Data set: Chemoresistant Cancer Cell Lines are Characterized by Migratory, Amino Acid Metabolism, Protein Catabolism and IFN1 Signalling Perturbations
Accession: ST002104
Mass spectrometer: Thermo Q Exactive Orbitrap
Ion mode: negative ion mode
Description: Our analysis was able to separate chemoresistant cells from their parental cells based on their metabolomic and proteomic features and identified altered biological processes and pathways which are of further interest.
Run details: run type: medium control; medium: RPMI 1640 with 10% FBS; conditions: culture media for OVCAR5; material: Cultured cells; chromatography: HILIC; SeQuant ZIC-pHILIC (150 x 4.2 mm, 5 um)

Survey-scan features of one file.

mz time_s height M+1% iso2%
98.934 12 3.2e6 - -
96.935 19 6.4e6 - -
96.935 32 6.7e6 - -
98.934 45 3.5e6 - -
96.935 51 6.4e6 - -
98.934 60 3.2e6 - -
96.935 77 6.5e6 - -
98.934 87 3.4e6 - -
96.935 97 6.5e6 - -
96.935 106 6.4e6 - -
96.935 110 6.4e6 - -
96.935 130 6.5e6 - -
98.934 134 3.4e6 - -
96.935 142 6.5e6 - -
96.935 165 6.2e6 - -
96.935 174 6.2e6 - -
273.127 183 2.6e7 27 -
274.126 183 2.9e6 27 -
655.419 186 3.0e6 - -
535.281 187 3.0e6 38 -
473.281 189 1.1e7 39 -
186.905 189 2.9e6 - -
339.199 191 2.3e7 25 -
367.285 191 1.1e7 31 -
283.324 191 5.5e6 - -
329.248 191 4.6e6 33 -
311.295 192 1.1e7 24 -
426.967 192 7.9e6 - -
353.199 192 3.7e6 - -
669.475 192 3.0e6 43 -
311.168 193 5.4e7 19 4
325.184 193 4.3e7 21 4
309.173 193 6.9e6 - -
304.236 193 4.2e6 - -
623.453 193 3.1e6 - -
683.490 193 2.8e6 37 -
327.232 194 9.7e6 - -
336.326 194 6.3e6 24 -
265.147 195 1.2e8 13 4
297.152 195 2.1e7 18 -
640.399 195 6.0e6 - -
472.092 195 2.7e6 - -
700.434 195 2.7e6 39 -
401.290 195 1.6e7 - -
283.264 196 9.7e8 20 2
281.248 196 5.9e7 22 -
269.248 196 2.1e7 22 -
303.233 196 1.7e7 - -
641.571 196 1.4e7 40 12
716.611 196 5.7e6 - -
328.235 196 2.9e6 - -
431.337 196 2.6e6 - -
357.300 197 4.8e7 - -
613.540 197 2.3e7 - -
255.188 197 5.6e6 - -
375.311 197 4.5e6 - -
255.269 197 4.4e6 - -
723.595 197 4.3e6 55 -
279.232 198 1.3e7 - -
305.249 198 4.9e6 26 -
715.608 199 9.5e6 - -
630.484 199 6.9e6 39 -
283.296 199 6.5e6 - -
344.165 199 2.8e6 - -
444.061 199 2.7e6 - -
241.217 200 1.8e7 18 -
253.217 200 1.2e7 20 54
614.543 200 9.0e6 26 -
658.515 200 5.8e6 - -
269.212 200 2.7e6 - -
399.665 200 2.6e6 - -
611.524 200 2.4e6 - -
255.232 201 1.2e9 17 2
314.728 201 1.7e7 - -
585.509 201 1.4e7 41 -
687.577 201 1.2e7 - -
310.733 201 1.2e7 - -
316.726 201 7.3e6 - -
401.662 201 6.6e6 - -
403.305 201 5.4e6 - -
418.317 201 4.3e6 - -
402.293 201 3.9e6 - -
557.478 201 3.6e6 - -
686.419 201 3.4e6 - -
299.259 201 3.2e6 - -
301.217 201 3.1e6 - -
374.244 202 1.5e8 24 3
436.244 202 3.7e7 - -
248.079 202 9.8e6 36 -
278.184 202 4.7e6 - -
280.236 202 3.1e6 - -
358.304 203 1.1e7 - -
255.260 203 7.8e6 - -
297.243 203 6.6e6 - -
255.255 203 6.1e6 - -
405.659 203 3.8e6 - -
267.233 203 3.7e6 - -
335.223 203 2.7e6 - -
227.201 204 1.0e8 16 -
312.730 204 2.0e7 - -
193.147 204 1.4e7 - -
403.661 204 6.6e6 - -
749.495 204 5.9e6 44 -
688.580 204 5.6e6 32 -
760.547 204 4.5e6 57 -
277.180 204 2.3e7 - -
373.259 204 1.2e7 - -
330.273 204 8.6e6 - -
660.549 204 3.2e6 - -
696.567 204 2.5e6 - -
386.299 205 6.0e7 - -
447.217 205 4.1e7 25 -
213.186 205 2.7e6 - -
283.325 205 2.6e6 - -
239.128 206 9.1e6 18 -
371.298 206 4.7e6 46 -
536.149 206 3.9e6 - -
192.144 207 3.4e8 25 -
199.170 207 2.7e7 15 -
357.282 207 4.5e6 - -
271.227 207 3.1e6 - -
385.295 208 2.4e8 - -
449.215 208 1.9e7 32 -
293.175 208 1.6e7 25 -
387.301 208 9.5e6 17 -
659.548 208 6.1e6 - -
357.784 208 4.9e6 - -
329.269 209 3.9e7 - -
219.175 209 1.5e7 19 -
437.249 209 1.1e7 26 -
538.148 209 3.9e6 - -
420.296 209 3.5e6 - -
255.196 210 4.0e6 - -
347.279 211 6.5e6 - -
390.285 212 4.9e6 - -
221.154 212 3.6e6 - -
371.968 212 2.6e6 - -
183.139 213 5.8e8 11 1
513.415 213 1.5e7 29 -
541.446 213 9.8e6 31 -
185.154 213 6.0e6 - -
558.390 213 3.8e6 49 -
435.251 214 2.9e6 - -
183.155 214 3.9e6 - -
183.152 214 3.1e6 - -
205.159 215 1.4e7 17 -
171.139 215 1.1e7 - -
723.424 216 7.5e6 49 -
365.117 217 1.3e8 21 4
740.368 217 4.7e6 55 -
695.394 218 3.6e6 35 -
287.139 219 5.9e6 - -
253.144 219 5.4e6 - -
181.123 219 3.1e6 - -
584.356 220 5.9e6 - -
498.289 220 4.0e6 - -
255.277 220 3.8e6 - -
283.316 220 2.6e6 - -
157.123 221 2.8e7 10 -
582.340 222 5.0e6 36 -
695.563 222 4.1e6 - -
430.989 229 6.2e6 - -
708.342 229 6.1e6 48 -
557.328 229 3.2e6 - -
333.091 230 4.0e8 18 4
192.048 230 1.1e8 11 5
289.101 230 2.6e7 16 4
691.398 230 1.9e7 44 16
667.189 230 1.5e7 38 17
729.110 230 1.1e7 33 52
663.367 231 8.5e6 39 -
521.920 231 5.5e6 22 42
432.987 231 5.2e6 - -
413.024 231 3.7e6 23 51
519.921 232 4.0e6 25 -
143.107 232 5.3e6 14 -
556.324 236 9.3e6 - -
263.070 239 5.8e6 - -
201.118 240 1.7e7 - -
576.401 240 4.7e6 - -
448.306 241 2.5e6 - -
403.306 242 5.1e7 26 5
201.181 242 2.1e7 - -
201.113 242 2.0e7 - -
531.425 242 1.7e7 34 -
201.123 242 1.5e7 16 -
387.980 242 8.4e6 - -
201.191 242 6.2e6 - -
480.908 242 5.7e6 - -
379.014 242 4.2e6 - -
354.002 242 3.6e6 - -
381.012 242 3.6e6 - -
559.457 242 1.6e7 35 -
389.978 242 1.0e7 - -
352.003 242 2.7e6 - -
569.842 242 2.7e6 - -
478.910 243 7.9e6 - -
476.912 243 4.7e6 - -
391.975 243 4.6e6 - -
567.843 243 2.9e6 - -
265.069 244 3.5e6 - -
303.765 245 2.6e6 - -
723.595 245 2.5e6 - -
187.007 248 4.8e6 - -
278.797 249 3.0e6 - -
274.801 251 4.9e6 - -
513.328 253 5.2e6 - -
385.695 253 5.1e6 - -
451.328 254 5.2e6 - -
201.118 255 2.2e7 - -
292.080 255 5.1e6 - -
290.082 256 1.1e7 - -
201.149 257 1.0e10 12 1
403.306 257 3.5e8 25 5
323.106 257 9.4e6 - -
350.117 257 7.7e6 - -
513.153 257 7.3e6 - -
227.793 257 4.1e6 - -
156.066 257 3.7e6 - -
92.068 257 3.2e6 - -
112.985 258 3.1e7 - -
223.798 258 2.2e7 - -
225.795 258 1.4e7 - -
221.800 258 1.4e7 - -
217.144 258 1.3e7 - -
199.134 258 7.0e6 - -
115.076 258 5.7e6 - -
129.055 258 3.9e6 - -
371.218 259 2.7e7 24 2
185.105 259 1.0e7 18 -
132.868 260 8.3e6 - -
134.865 260 8.1e6 - -
219.175 260 3.2e6 - -
225.160 261 1.2e7 - -
433.139 261 6.2e6 - -
136.863 261 3.3e6 - -
435.138 261 2.7e6 - -
123.902 261 8.9e6 - -
114.901 261 8.3e6 - -
192.066 261 8.0e6 - -
159.066 261 7.0e6 - -
125.899 261 5.3e6 - -
479.196 261 2.9e6 - -
96.935 261 2.8e6 - -
316.726 263 2.5e6 - -
116.899 264 6.1e6 - -
166.054 269 3.7e6 - -
96.935 269 3.3e6 - -
178.051 277 6.8e6 - -
96.935 280 4.6e6 - -
205.832 291 7.6e7 - -
203.834 291 6.4e7 - -
207.830 291 3.1e7 - -
209.827 291 4.3e6 - -
187.007 293 2.9e6 - -
703.210 302 2.8e6 33 19
307.112 303 5.5e7 18 4
351.101 303 1.8e7 19 4
229.133 303 5.6e6 14 -
228.126 304 2.7e7 - -
96.935 305 3.3e6 - -
192.048 311 2.5e6 12 -
96.935 312 3.6e6 - -
333.091 314 8.3e6 - -
283.848 317 3.3e6 - -
112.985 318 3.9e7 - -
116.907 318 1.6e7 2 103
120.901 318 5.3e6 - -
281.850 320 3.7e6 4 -
372.781 320 2.9e6 - -
96.935 326 3.9e6 - -
96.935 330 4.1e6 - -
294.764 340 5.3e7 - -
296.762 340 3.3e7 3 28
292.767 340 3.3e7 - -
185.868 341 2.6e7 1 91
189.864 341 5.8e6 - -
278.797 341 5.0e6 3 -
96.935 350 4.5e6 - -
385.695 357 1.7e7 - -
387.693 357 6.7e6 - -
218.103 357 3.4e6 14 -
353.048 358 8.7e6 - -
365.731 369 2.5e6 - -
274.801 370 8.4e6 - -
98.934 373 2.4e6 - -
96.935 376 4.9e6 - -
276.799 377 1.2e7 - -
383.697 378 1.9e7 - -
381.699 378 9.7e6 - -
288.816 380 3.8e6 - -
215.897 383 4.2e6 - -
199.884 383 3.7e6 - -
96.935 384 4.7e6 - -
290.814 386 4.6e6 - -
213.899 388 4.6e6 - -
201.882 388 3.5e6 - -
96.935 392 4.8e6 - -
470.631 396 3.0e6 - -
474.627 397 7.5e6 7 59
472.629 397 6.9e6 - -
217.850 398 4.6e6 - -
219.847 401 5.3e6 - -
306.782 404 3.1e6 - -
96.935 405 4.0e6 - -
304.830 405 2.8e6 6 -
96.935 408 3.9e6 - -
563.560 408 3.2e6 - -
308.780 410 4.9e6 - -
397.712 414 2.6e6 - -
310.778 416 3.3e6 - -
201.112 426 3.3e6 - -
201.180 426 3.2e6 - -
105.936 427 5.5e6 - -
201.149 428 5.1e8 12 1
283.801 428 2.5e6 - -
107.934 429 2.8e6 - -
196.866 430 4.8e6 - -
285.799 430 3.7e6 - -
227.201 430 3.6e6 - -
513.328 430 4.8e7 48 10
451.328 430 4.4e7 25 4
739.496 430 3.6e7 44 11
677.495 430 2.1e7 47 10
194.868 430 5.8e6 - -
401.663 430 3.7e6 - -
403.661 430 3.7e6 - -
556.324 430 3.7e6 29 -
237.124 430 2.5e6 18 -
225.160 431 1.1e8 12 2
115.076 431 7.6e6 - -
171.066 431 6.8e6 - -
241.996 431 3.7e6 22 -
242.186 431 2.8e6 - -
448.306 431 2.6e6 23 -
149.061 431 2.5e6 - -
181.991 431 2.5e6 - -
159.066 432 1.6e7 7 -
350.117 432 1.3e7 22 -
323.107 432 1.1e7 17 -
805.384 432 1.0e7 48 20
127.040 432 5.1e6 - -
1031.551 432 4.2e6 60 29
579.216 432 3.2e6 31 -
353.048 433 4.1e8 21 4
178.051 433 9.2e7 10 -
192.066 433 4.4e7 10 -
371.059 433 3.1e7 21 5
121.040 433 2.3e7 5 -
121.029 433 2.0e7 8 -
513.154 433 2.0e7 24 7
217.144 433 1.5e7 - -
176.021 433 1.0e7 17 -
117.055 433 1.0e7 - -
172.061 433 6.7e6 - -
133.087 433 5.6e6 - -
158.082 433 5.3e6 - -
101.061 433 4.9e6 - -
150.989 433 4.7e6 - -
125.035 433 4.2e6 - -
452.095 433 4.1e6 - -
157.050 433 3.3e6 - -
241.119 433 2.6e6 - -
165.078 434 5.3e6 - -
96.935 443 4.3e6 - -
218.103 447 4.3e6 - -
96.935 449 4.4e6 - -
96.935 455 3.9e6 - -
228.126 458 5.6e6 - -
351.101 460 3.9e6 - -
189.864 461 6.3e6 - -
96.935 462 3.7e6 - -
296.762 465 3.9e7 - -
381.699 465 8.9e6 - -
294.764 466 6.2e7 - -
168.066 466 1.4e7 11 -
298.760 470 1.1e7 - -
292.767 476 3.9e7 - -
133.991 476 2.6e6 - -
96.935 480 4.2e6 - -
185.868 480 3.0e7 - -
187.866 480 2.7e7 - -
96.935 488 4.4e6 - -
218.067 500 2.8e6 8 -
111.020 501 3.3e6 5 -
218.103 514 1.6e7 11 41
307.112 516 1.3e8 17 4
351.101 516 4.2e7 19 5
228.126 517 6.3e7 - -
229.133 517 1.3e7 14 2
413.023 517 2.6e6 - -
703.210 518 1.2e7 37 17
175.047 519 2.8e6 20 -
96.935 539 4.2e6 - -
96.935 542 4.7e6 - -
166.018 554 3.8e6 5 -
371.218 558 3.6e6 - -
112.051 559 6.2e6 6 -
191.984 559 3.9e6 6 46
292.140 559 2.6e6 - -
